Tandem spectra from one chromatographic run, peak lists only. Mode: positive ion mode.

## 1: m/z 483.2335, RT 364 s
[
'483.233','999'
'142.915','700'
'144.911','46'
'160.924','41'
'481.267','24'
'283.253','21'
'329.239','20'
]

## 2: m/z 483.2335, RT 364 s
[
'142.914','999'
'483.233','864'
'481.261','40'
'144.912','34'
'219.156','30'
]

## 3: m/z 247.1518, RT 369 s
[
'124.061','999'
'148.064','323'
'120.056','132'
'165.090','131'
'154.052','122'
'121.059','106'
'125.062','88'
'107.029','66'
'70.033','53'
'83.028','53'
]

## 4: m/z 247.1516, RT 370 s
[
'124.061','999'
'148.064','248'
'107.033','153'
'120.055','77'
'165.089','67'
'125.064','61'
'83.030','43'
'98.030','41'
'189.094','36'
]

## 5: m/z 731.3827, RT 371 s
[
'731.382','999'
'194.983','108'
'714.378','51'
'520.300','42'
'675.321','33'
'676.320','23'
'715.381','20'
'211.062','18'
'561.451','17'
'644.013','15'
'363.245','10'
'537.492','10'
'521.301','10'
'464.239','10'
'537.302','9'
'195.065','8'
'522.310','7'
'342.262','7'
'538.495','7'
'567.265','6'
'658.318','6'
'677.315','6'
]

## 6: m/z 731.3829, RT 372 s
[
'731.382','999'
'714.379','68'
'520.298','62'
'194.983','39'
'675.317','35'
'715.382','29'
'211.060','18'
'521.302','17'
'676.322','16'
'716.386','11'
'195.065','11'
'511.195','9'
'658.318','9'
'537.303','8'
'677.322','7'
'567.253','7'
'561.442','7'
'522.305','6'
'464.228','6'
]

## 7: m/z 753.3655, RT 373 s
[
'753.365','999'
'558.274','22'
'198.956','12'
'194.983','5'
]

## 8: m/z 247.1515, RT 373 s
[
'124.061','999'
'148.063','218'
'165.093','125'
'120.055','116'
'154.051','115'
'107.031','102'
'83.029','53'
'153.046','39'
]

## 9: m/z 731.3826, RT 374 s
[
'731.382','999'
'194.984','64'
'520.300','60'
'714.378','60'
'675.319','34'
'715.382','29'
'211.061','23'
'521.302','23'
'716.379','18'
'676.328','16'
'341.261','12'
'537.299','11'
'644.009','9'
'537.486','9'
'464.231','9'
'195.061','8'
'561.448','7'
'562.453','6'
'567.260','6'
'522.299','6'
'299.102','5'
'658.313','5'
]

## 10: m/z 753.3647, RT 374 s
[
'753.365','999'
'558.281','18'
'198.955','11'
'559.282','6'
'543.256','5'
]

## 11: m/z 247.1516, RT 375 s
[
'124.061','999'
'148.064','371'
'120.055','142'
'107.031','128'
'125.065','108'
'98.027','75'
'165.092','72'
'154.052','67'
'83.028','55'
]

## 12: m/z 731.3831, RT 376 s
[
'731.381','999'
'194.984','405'
'714.389','71'
'520.300','71'
'644.014','69'
'537.487','61'
'675.319','50'
'561.451','49'
'184.053','36'
'538.496','34'
'715.387','34'
'521.300','33'
'341.260','32'
'176.971','20'
'211.061','20'
'716.375','18'
'196.989','18'
'195.988','17'
'521.449','15'
'195.061','15'
'137.111','14'
'676.322','14'
]

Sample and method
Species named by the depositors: Skin microbe isolates
Mass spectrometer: impact HD
This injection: material: culture extract of skin isolate; extract: SPE HLB, 100% MeOH elution; setting: human skin isolate; medium: TSB
Title: Human Skin Microbiome Isolates
Repository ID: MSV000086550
